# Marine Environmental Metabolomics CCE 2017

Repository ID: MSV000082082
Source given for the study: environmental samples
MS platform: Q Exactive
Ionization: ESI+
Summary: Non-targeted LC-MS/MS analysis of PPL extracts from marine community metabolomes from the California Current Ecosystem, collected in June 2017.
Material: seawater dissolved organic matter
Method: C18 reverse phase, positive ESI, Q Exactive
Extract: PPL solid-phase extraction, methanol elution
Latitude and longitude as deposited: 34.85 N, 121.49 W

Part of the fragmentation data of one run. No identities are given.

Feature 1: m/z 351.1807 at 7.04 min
81.0701 18
95.0493 50
101.0599 24
109.0652 19
119.0858 42
147.0808 26
155.0707 39
165.0914 100
173.1327 15
287.1642 25
305.1746 17
315.1586 18
333.1697 27
351.1794 31

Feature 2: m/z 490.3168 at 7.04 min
81.0702 3
93.0702 4
110.0966 78
140.0685 5
416.3167 9
454.2969 3
472.3068 39
490.3173 100

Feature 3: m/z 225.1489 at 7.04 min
85.0650 7
95.0856 9
107.0857 13
109.1013 100
119.0857 6
121.1013 18
131.0858 8
147.1170 20
149.0964 29
161.1328 8
165.1276 13
189.1276 17
207.1382 18
225.1488 32

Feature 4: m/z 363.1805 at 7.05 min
145.1012 12
171.1165 11
243.1389 11
253.1587 11
257.1539 15
271.1689 13
281.1536 16
285.1484 11
299.1640 30
317.1751 28
327.1597 26
345.1702 37
345.2070 12
363.1791 100

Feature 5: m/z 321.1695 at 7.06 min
107.0857 20
119.0859 19
133.1014 17
157.1013 19
159.1171 19
161.0965 17
171.1172 17
243.1389 24
257.1538 38
261.1486 16
275.1641 33
285.1484 27
303.1588 57
321.1688 100

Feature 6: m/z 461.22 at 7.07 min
93.0701 71
95.0859 59
105.0701 54
107.0858 53
109.1016 54
119.0857 80
131.0861 53
133.1013 69
137.0968 58
155.1069 100
157.1014 56
209.0971 78
227.1078 55
363.2374 95

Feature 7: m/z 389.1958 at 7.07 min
81.0702 8
105.0699 8
109.1016 10
119.0859 10
145.1012 9
283.1695 8
297.1850 10
307.1691 8
325.1798 16
343.1917 12
353.1754 17
371.1469 8
371.1852 32
389.1949 100

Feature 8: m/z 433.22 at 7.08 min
81.0702 64
109.0649 61
119.0855 85
121.1013 66
123.0804 64
157.1014 70
159.1174 59
161.0965 58
351.1963 59
369.1691 59
369.2072 77
397.2025 74
415.1746 100
415.2199 95

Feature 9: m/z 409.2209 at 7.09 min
81.0702 8
93.0701 8
95.0857 8
119.0861 8
121.0652 10
121.1016 9
133.1018 10
327.1605 8
327.1964 8
345.1716 10
373.1602 9
373.2028 8
391.1714 15
409.2219 100

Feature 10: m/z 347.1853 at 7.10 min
107.0855 9
119.0857 8
145.1015 9
157.1013 8
171.1170 8
255.1753 8
269.1539 11
283.1692 17
287.1646 23
301.1797 18
311.1642 12
329.1379 11
329.1750 40
347.1845 100

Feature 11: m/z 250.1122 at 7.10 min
134.0463 4
182.0499 100
194.0499 16
250.1124 60

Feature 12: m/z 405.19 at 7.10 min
95.0856 12
107.0858 13
109.0650 14
119.0858 15
171.1177 12
313.1800 11
323.1632 13
341.1751 19
359.1859 12
361.2389 13
369.1697 12
369.2077 12
387.1784 28
405.1888 100

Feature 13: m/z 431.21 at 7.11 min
95.0493 9
105.0701 9
107.0856 13
109.1014 9
133.1015 11
143.0858 9
157.1019 9
159.1172 10
173.0962 9
187.1124 9
269.1896 14
367.1919 13
413.1951 14
431.2068 100

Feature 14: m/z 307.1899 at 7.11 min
109.0649 16
123.0806 15
133.1013 14
145.1014 21
151.0757 100
187.1121 14
189.1277 30
201.1641 12
207.1383 46
233.1175 16
247.1695 14
271.1694 16
289.1800 38
307.1898 48

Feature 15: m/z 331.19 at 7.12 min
107.0856 14
203.1064 13
213.1282 15
229.1230 21
231.1380 19
239.1430 13
267.1390 14
271.1693 13
285.1491 17
285.1852 27
295.1688 15
313.1433 20
313.1797 40
331.1896 100

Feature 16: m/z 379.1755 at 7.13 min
119.0857 33
157.1012 28
159.1170 28
269.1536 36
287.1637 32
297.1485 32
297.1853 27
315.1590 60
333.1702 29
343.1537 36
343.1915 29
361.1627 57
361.2018 41
379.1732 100

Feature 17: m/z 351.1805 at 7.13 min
101.0599 55
109.1015 35
121.1013 33
133.1011 32
159.1173 49
171.1173 32
245.1540 34
259.1687 47
269.1541 53
287.1642 71
305.1748 47
315.1590 56
333.1700 83
351.1796 100

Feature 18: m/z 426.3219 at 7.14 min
88.0396 28
95.0856 38
107.0858 28
109.1013 31
119.0858 17
121.1014 19
137.0963 45
163.1122 18
170.1180 36
254.2121 26
372.2906 19
385.1620 19
390.3008 18
426.3217 100

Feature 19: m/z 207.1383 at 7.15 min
107.0857 30
109.0650 21
109.1014 67
119.0858 23
121.1013 27
123.0806 27
147.1171 56
149.0964 30
151.0757 81
161.1328 32
165.1277 67
179.1432 30
189.1277 61
207.1383 100

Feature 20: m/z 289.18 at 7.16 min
81.0701 28
123.0805 30
149.0964 25
171.1172 24
185.1331 22
187.1122 20
189.1279 22
213.1278 21
231.1386 51
243.1385 23
243.1753 19
271.1332 20
271.1694 52
289.1794 100

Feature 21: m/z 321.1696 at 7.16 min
107.0857 19
119.0859 19
145.1016 19
149.0969 21
161.0965 23
173.0966 19
173.1328 18
243.1386 20
257.1540 40
261.1485 20
275.1643 29
285.1487 26
303.1591 53
321.1690 100

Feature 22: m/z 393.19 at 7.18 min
105.0702 19
107.0859 22
109.0650 16
109.1014 16
119.0857 20
121.1018 17
133.1014 15
171.1177 16
311.1639 23
329.1746 31
357.1700 21
375.1806 30
375.2245 16
393.1891 100

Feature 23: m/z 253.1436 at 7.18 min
107.0858 9
121.1011 9
133.1013 8
137.0966 11
139.0758 20
147.1170 11
175.1126 8
179.1071 15
189.1282 12
193.1224 11
207.1384 21
217.1229 10
235.1327 27
253.1431 100

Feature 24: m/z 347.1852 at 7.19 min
107.0857 11
119.0859 9
145.1013 9
157.1019 9
171.1158 14
255.1390 8
283.1693 17
287.1651 10
301.0686 9
301.1798 15
311.1642 15
329.1379 8
329.1751 43
347.1849 100

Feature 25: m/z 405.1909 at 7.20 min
93.0701 9
107.0857 10
119.0860 13
121.1015 9
143.0861 9
157.1016 14
159.1171 10
341.1756 18
359.1853 21
369.1673 12
369.2114 12
373.1660 9
387.1794 25
405.1895 100

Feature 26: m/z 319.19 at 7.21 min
121.1013 21
145.1020 24
157.1018 24
161.0964 20
171.1174 24
191.1435 35
213.1294 20
255.1388 24
273.1491 33
273.1849 28
283.1692 19
301.1433 42
301.1800 40
319.1896 100

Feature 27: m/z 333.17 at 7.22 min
107.0856 15
119.0859 15
133.1014 13
157.1015 16
159.1171 15
171.1173 16
227.1438 14
269.1534 27
273.1490 12
287.1641 33
297.1479 17
315.1586 39
315.1956 19
333.1679 100

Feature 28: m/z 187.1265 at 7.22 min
83.0858 21
88.0218 100
105.0483 4
142.0688 6
187.1267 49

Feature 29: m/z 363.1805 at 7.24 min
95.0857 13
107.0858 16
159.1172 13
257.1523 14
271.1696 23
281.1538 17
299.1642 36
301.1792 13
303.1593 15
317.1744 30
327.1592 26
345.1703 49
345.2074 16
363.1792 100

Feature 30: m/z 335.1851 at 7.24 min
107.0857 20
119.0858 19
145.1013 17
151.0758 21
187.1119 19
204.1494 28
229.1227 21
243.1386 17
271.1696 42
289.1803 26
299.1637 29
317.1378 25
317.1748 56
335.1846 100

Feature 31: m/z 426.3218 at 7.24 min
81.0702 14
95.0857 20
107.0858 24
109.1014 23
121.1015 14
127.1119 35
137.0962 16
155.1069 25
178.1595 37
330.2809 18
348.2905 33
385.1628 16
391.1747 15
408.3122 100

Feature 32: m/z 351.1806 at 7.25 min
107.0858 26
109.1011 26
119.0858 31
145.1013 27
171.1170 29
227.1432 27
259.1692 34
269.1538 30
287.1642 50
305.1748 37
315.1589 47
315.1956 26
333.1700 75
351.1793 100

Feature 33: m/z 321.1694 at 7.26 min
95.0856 21
119.0856 17
126.0222 22
145.1016 21
159.1173 18
215.1439 17
229.1590 17
243.1383 20
257.1539 28
261.1487 17
275.1643 30
285.1485 26
303.1589 48
321.1688 100

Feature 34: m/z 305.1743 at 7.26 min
157.1017 12
159.1172 20
171.1169 12
173.0966 12
173.1328 13
185.1327 13
227.1434 13
241.1590 16
245.1546 18
259.1697 29
269.1535 14
287.1279 12
287.1642 40
305.1725 100

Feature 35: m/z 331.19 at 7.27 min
95.0858 12
107.0854 12
119.0857 11
133.1013 11
145.1015 11
157.1016 13
171.1167 12
271.1691 19
285.1490 18
285.1852 15
295.1692 12
313.1437 18
313.1797 33
331.1895 100

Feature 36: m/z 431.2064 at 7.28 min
93.0701 15
95.0857 13
107.0856 12
109.0650 11
109.1016 16
121.1014 11
145.1015 12
159.1170 12
163.1120 11
173.0965 11
395.1852 11
413.1964 14
413.2358 13
431.2070 100

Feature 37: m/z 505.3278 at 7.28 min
98.0965 3
119.0852 4
133.1012 3
177.0915 3
389.2824 7
425.3182 4
469.3073 35
487.3176 100
505.3292 75

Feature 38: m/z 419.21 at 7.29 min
93.0701 14
95.0856 19
107.0858 15
109.0649 15
109.1014 18
119.0858 16
121.1015 16
133.1014 14
145.1015 15
159.1172 15
161.0962 14
355.1915 21
401.1965 22
419.2051 100

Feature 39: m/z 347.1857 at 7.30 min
107.0858 8
119.0858 9
133.1012 9
145.1016 10
157.1015 9
159.1172 8
171.1171 10
283.1693 22
301.1433 9
301.1797 17
311.1641 15
329.1382 9
329.1747 29
347.1845 100

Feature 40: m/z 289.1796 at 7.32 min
145.1013 13
159.1173 12
171.1170 12
185.1328 21
187.1123 10
211.1485 10
213.1277 21
226.1810 17
229.1590 82
243.1386 10
243.1749 10
253.1588 10
271.1697 31
289.1799 100

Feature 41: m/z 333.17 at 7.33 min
107.0857 15
109.1015 12
119.0859 13
145.1014 17
171.1172 14
227.1432 12
241.1584 13
269.1537 23
287.1640 23
297.1479 12
297.1845 13
315.1587 30
315.1956 18
333.1681 100

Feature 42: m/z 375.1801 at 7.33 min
107.0855 10
119.0857 8
133.1015 8
141.0913 8
145.1014 10
157.1018 9
283.1689 14
311.1641 11
311.2010 10
329.1746 13
339.1953 9
357.1698 19
357.2035 14
375.1787 100

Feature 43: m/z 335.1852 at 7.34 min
105.0698 19
107.0856 18
119.0857 19
133.1012 19
135.0806 19
159.1171 21
243.1377 19
257.1537 19
271.1691 46
289.1797 32
299.1638 31
317.1381 22
317.1749 51
335.1842 100

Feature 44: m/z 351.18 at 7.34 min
119.0860 36
133.1012 30
145.1014 36
159.1174 36
241.1592 31
259.1697 42
269.1537 43
287.1643 71
305.1743 43
315.1592 49
315.1960 30
333.1693 67
333.2065 67
351.1797 100

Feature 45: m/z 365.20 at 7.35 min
93.0700 24
95.0856 23
105.0701 24
107.0857 28
119.0857 26
133.1014 28
157.1015 26
159.1172 26
173.1326 24
283.1694 41
301.1797 62
329.1745 47
347.1866 62
365.1946 100

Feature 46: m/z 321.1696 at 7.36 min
107.0857 22
119.0858 19
145.1017 19
173.1323 19
215.1436 19
229.1589 21
243.1372 18
257.1539 42
261.1489 23
275.1644 34
285.1485 30
303.1589 58
303.1956 23
321.1688 100

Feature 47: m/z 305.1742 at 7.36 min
149.0964 5
157.1014 4
161.0963 4
173.0965 100
187.1121 5
191.1068 7
195.1019 7
201.1275 4
227.1434 7
241.1594 5
245.1539 29
259.1696 7
287.1643 14
305.1741 28

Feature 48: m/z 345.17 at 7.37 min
95.0858 6
107.0857 7
119.0858 6
157.1018 6
183.1173 6
253.1597 8
255.1741 7
271.1693 5
281.1535 15
299.1644 23
317.1765 7
327.1592 16
327.1970 8
345.1687 100

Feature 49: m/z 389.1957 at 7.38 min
107.0855 8
121.1013 9
145.1015 9
157.1015 8
171.1171 9
283.1687 10
311.1636 10
325.1799 13
329.1736 9
343.1916 8
353.1755 11
371.1467 8
371.1856 32
389.1949 100

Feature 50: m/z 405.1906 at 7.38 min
95.0856 14
107.0859 15
119.0857 15
121.1014 15
133.1013 20
144.9877 16
146.9843 17
341.1755 19
341.2091 16
359.1870 16
369.2072 16
387.1746 25
387.2220 20
405.1888 100

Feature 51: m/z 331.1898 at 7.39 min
105.0702 7
107.0858 9
109.0649 6
133.1016 6
157.1015 6
177.0898 6
183.1176 6
187.1122 7
267.1387 8
285.1489 10
285.1844 11
313.1431 10
313.1799 19
331.1890 100

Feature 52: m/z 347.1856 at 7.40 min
107.0857 10
119.0855 8
145.1017 8
157.1013 10
159.1172 10
171.1170 9
209.1334 8
241.1588 8
269.1542 9
283.1692 20
301.1798 16
311.1641 12
329.1748 31
347.1848 100

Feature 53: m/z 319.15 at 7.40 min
121.1017 16
145.1014 17
157.1016 21
159.1174 23
171.1170 23
189.0914 17
255.1383 20
255.1753 16
273.1501 22
273.1840 20
283.1692 19
301.1433 24
301.1797 33
319.1528 100

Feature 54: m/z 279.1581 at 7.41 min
81.0701 5
107.0861 5
119.0857 6
133.1010 6
145.1016 7
159.1171 8
173.1327 7
215.1434 8
219.1385 9
233.1543 11
243.1387 7
261.1131 5
261.1485 19
279.1570 100

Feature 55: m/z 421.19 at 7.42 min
93.0700 83
95.0493 62
95.0857 57
107.0857 72
109.0651 61
121.1013 96
149.0965 56
157.1016 64
175.1121 60
177.0471 54
269.0571 85
357.1682 57
403.1666 100
403.2131 62

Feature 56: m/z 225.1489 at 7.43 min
83.0494 33
89.0155 30
93.0701 33
107.0857 100
109.1014 31
117.0104 30
121.1014 68
147.1170 41
149.0964 95
161.1326 26
165.1278 36
189.1277 55
207.1384 93
225.1481 51

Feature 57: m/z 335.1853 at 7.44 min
107.0857 24
109.1013 19
119.0857 20
133.1013 23
145.1014 22
159.1171 22
171.1171 19
257.1531 19
271.1694 40
289.1750 20
299.1638 36
317.1385 24
317.1751 59
335.1844 100

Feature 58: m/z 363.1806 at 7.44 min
107.0858 13
157.1014 15
171.1178 13
174.1277 16
257.1539 13
271.1693 17
285.1489 13
299.1640 33
303.1595 13
317.1752 27
327.1601 20
345.1702 38
345.2066 14
363.1790 100

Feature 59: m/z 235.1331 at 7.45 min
119.0857 9
133.1014 8
147.1173 8
149.0964 13
161.1329 7
171.1170 7
175.0758 18
175.1118 15
177.0915 8
179.0706 100
189.1277 17
193.1225 8
217.1227 31
235.1328 37

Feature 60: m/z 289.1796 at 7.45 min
83.0494 10
121.1015 6
135.0806 15
149.0964 100
157.1018 6
171.1172 6
177.0911 6
213.1277 6
229.1590 7
231.1386 8
243.1385 6
271.1331 6
271.1696 12
289.1797 23

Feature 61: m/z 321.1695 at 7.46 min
107.0855 17
109.1014 17
133.1011 18
145.1010 17
157.1015 19
159.1170 16
243.1383 16
257.1538 37
261.1491 17
275.1643 36
285.1487 27
303.1591 55
303.1952 18
321.1690 100

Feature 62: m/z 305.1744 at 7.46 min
107.0857 14
119.0858 15
145.1013 17
157.1014 20
159.1171 15
171.1172 14
173.0963 16
185.1333 16
241.1597 15
245.1542 19
259.1695 32
287.1283 16
287.1642 48
305.1737 100

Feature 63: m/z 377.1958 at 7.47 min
95.0860 9
105.0703 9
107.0857 10
109.1014 9
119.0860 12
133.1014 9
137.0967 10
295.1696 10
313.1801 15
331.1912 11
341.1756 16
359.1480 9
359.1861 26
377.1946 100

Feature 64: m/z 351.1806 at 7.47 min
107.0856 41
109.1014 39
119.0859 39
133.1013 37
159.1176 39
171.1170 39
259.1693 37
287.1637 59
305.1744 43
315.1586 53
315.1959 37
333.1703 88
333.2067 39
351.1789 100

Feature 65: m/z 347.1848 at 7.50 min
107.0857 8
119.0857 6
121.1014 6
123.0807 6
133.1017 7
157.1014 7
171.1173 6
269.1543 6
283.1692 15
301.1798 13
311.1640 11
329.1385 7
329.1749 24
347.1844 100

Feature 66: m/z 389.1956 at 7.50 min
93.0702 8
95.0495 8
95.0857 9
109.0652 7
133.1017 9
145.1013 7
157.1021 7
159.1178 7
171.1176 8
325.1801 12
343.1919 10
353.1754 8
371.1852 21
389.1951 100

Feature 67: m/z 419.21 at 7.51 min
95.0856 81
105.0700 77
107.0857 90
109.0650 78
121.1015 79
123.0806 77
159.1172 78
337.1794 77
355.1906 100
373.2027 85
383.1852 95
383.2241 80
401.1963 87
401.2337 86

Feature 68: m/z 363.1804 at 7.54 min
81.0703 13
119.0856 16
121.1017 14
157.1016 14
159.1174 13
171.1170 14
271.1692 18
281.1535 16
299.1642 32
317.1750 22
327.1592 20
345.1702 39
345.2073 17
363.1789 100

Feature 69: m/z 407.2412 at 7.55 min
93.0705 4
95.0860 3
107.0862 3
133.1019 3
135.0810 3
145.1018 3
159.1178 3
317.1726 12
325.1816 3
335.1830 100
343.1935 5
371.1885 5
389.1998 6
407.2446 86

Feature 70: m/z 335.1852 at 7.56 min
95.0856 16
107.0857 19
119.0857 21
121.1014 16
145.1015 17
151.1118 25
159.1170 21
171.1170 20
173.1324 16
271.1693 36
289.1792 27
299.1642 25
317.1746 46
335.1837 100

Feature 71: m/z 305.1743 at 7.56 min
119.0856 18
157.1013 16
159.1173 20
171.1168 18
175.1120 15
177.1276 18
199.1118 15
199.1486 15
241.1595 20
245.1543 18
259.1693 100
269.1535 16
287.1640 50
305.1736 95

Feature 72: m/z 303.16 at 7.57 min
107.0855 11
121.1013 12
145.1017 12
157.1011 12
159.1171 18
171.1174 10
187.1120 9
197.1333 11
239.1440 11
243.1387 12
257.1540 21
285.1486 33
285.1844 14
303.1576 100

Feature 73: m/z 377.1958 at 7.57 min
95.0857 17
107.0857 17
119.0856 19
121.1011 15
133.1014 16
145.1012 19
171.1172 17
271.1690 15
295.1698 15
313.1790 31
331.1535 17
341.1748 16
359.1859 33
377.1938 100

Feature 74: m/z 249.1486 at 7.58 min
83.0857 9
95.0493 100
107.0857 10
111.0806 12
119.0856 11
145.1009 8
161.0965 8
165.0550 12
175.1117 8
189.1275 13
203.1432 10
207.1384 11
231.1374 11
249.1488 44

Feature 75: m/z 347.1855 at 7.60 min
105.0703 9
107.0857 11
119.0857 12
145.1017 10
157.1017 11
171.1168 10
173.1325 11
255.1748 10
269.1537 10
283.1694 21
301.1797 25
311.1643 12
329.1749 29
347.1845 100

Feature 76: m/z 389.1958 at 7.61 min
93.0701 8
95.0858 10
107.0856 10
109.0649 11
119.0860 7
123.0807 6
135.0807 7
145.1014 9
157.1017 7
283.1691 8
325.1804 10
343.1917 9
371.1858 23
389.1951 100

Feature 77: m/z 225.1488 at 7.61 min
83.0494 26
107.0857 100
109.1015 28
119.0858 23
121.1014 67
125.0963 27
147.1171 33
149.0964 92
161.1328 30
165.1279 32
179.1435 24
189.1276 56
207.1384 92
225.1482 44

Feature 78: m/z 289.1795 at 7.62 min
107.0856 23
133.1011 21
145.1014 20
171.1175 20
183.1172 22
213.1275 39
229.1226 18
229.1593 25
231.1385 33
243.1384 28
243.1750 22
271.1339 25
271.1694 45
289.1794 100

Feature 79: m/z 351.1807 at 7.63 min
95.0856 61
107.0858 44
133.1015 40
159.1172 38
171.1168 41
173.1329 40
185.1328 38
287.1647 69
305.1747 51
315.1585 56
315.1958 47
333.1697 80
333.2067 64
351.1795 100

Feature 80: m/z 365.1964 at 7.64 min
81.0702 31
93.0701 31
107.0857 31
119.0859 34
121.1014 31
133.1013 31
159.1172 35
277.1797 32
283.1694 43
301.1800 59
319.1902 34
329.1747 56
347.1859 82
365.1949 100

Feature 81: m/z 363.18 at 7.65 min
81.0702 11
93.0701 10
95.0855 14
107.0859 11
119.0857 10
157.1016 15
171.1173 11
271.1694 14
299.1638 25
317.1750 20
327.1591 17
345.1696 31
345.2074 10
363.1786 100

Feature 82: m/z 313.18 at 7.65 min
79.0546 39
81.0702 49
91.0545 29
93.0701 79
95.0857 52
105.0701 30
107.0857 43
119.0857 37
121.1013 28
133.1013 60
135.1171 53
147.1168 22
175.1485 100
313.1794 61

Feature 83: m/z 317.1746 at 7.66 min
95.0857 14
119.0857 13
133.1014 13
145.1012 14
151.1119 18
157.1014 14
159.1170 12
171.1173 14
253.1591 14
271.1692 25
281.1540 12
299.1636 25
299.2005 17
317.1740 100

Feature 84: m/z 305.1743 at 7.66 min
119.0856 17
121.1012 14
133.1013 15
145.1013 18
157.1013 16
159.1173 19
171.1171 15
185.1327 19
227.1429 15
245.1536 22
259.1695 30
269.1533 17
287.1635 46
305.1730 100

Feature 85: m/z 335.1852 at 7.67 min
95.0857 22
107.0855 24
119.0858 19
121.1014 19
133.1015 23
145.1016 22
157.1015 21
159.1169 24
271.1695 41
289.1801 32
299.1640 30
299.2003 23
317.1749 54
335.1842 100

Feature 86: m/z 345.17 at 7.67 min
81.0702 7
105.0699 7
107.0857 8
119.0858 6
145.1013 8
159.1173 7
200.0816 12
281.1537 13
285.1490 7
299.1643 13
299.2003 7
327.1586 19
327.1967 11
345.1686 100

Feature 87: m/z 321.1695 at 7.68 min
119.0858 15
145.1014 19
157.1019 17
159.1174 16
173.1332 15
243.1380 21
257.1541 39
261.1483 18
275.1642 28
285.1486 27
285.1847 16
303.1587 43
303.1950 16
321.1687 100

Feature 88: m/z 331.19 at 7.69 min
95.0855 8
105.0700 7
119.0857 8
157.1016 8
239.1436 7
267.1382 7
267.1738 10
271.1692 12
285.1489 10
285.1848 16
295.1692 9
313.1429 11
313.1797 23
331.1893 100

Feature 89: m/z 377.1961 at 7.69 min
95.0857 13
107.0854 15
121.1013 14
135.0808 14
145.1016 13
157.1015 13
159.1175 13
285.1850 14
295.1697 12
313.1796 25
331.1909 18
341.1748 19
359.1862 28
377.1946 100

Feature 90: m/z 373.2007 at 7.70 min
95.0494 8
107.0858 11
109.0649 10
119.0856 8
121.1013 8
147.1173 8
157.1016 9
161.0964 8
309.1850 12
327.1956 14
337.1797 8
355.1537 10
355.1900 20
373.2007 100

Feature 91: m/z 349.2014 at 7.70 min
107.0858 19
109.1013 22
119.0854 20
133.1011 21
157.1016 19
183.1167 20
253.0811 22
271.1700 23
285.1487 26
285.1846 36
313.1797 35
331.1536 30
331.1906 60
349.2006 100
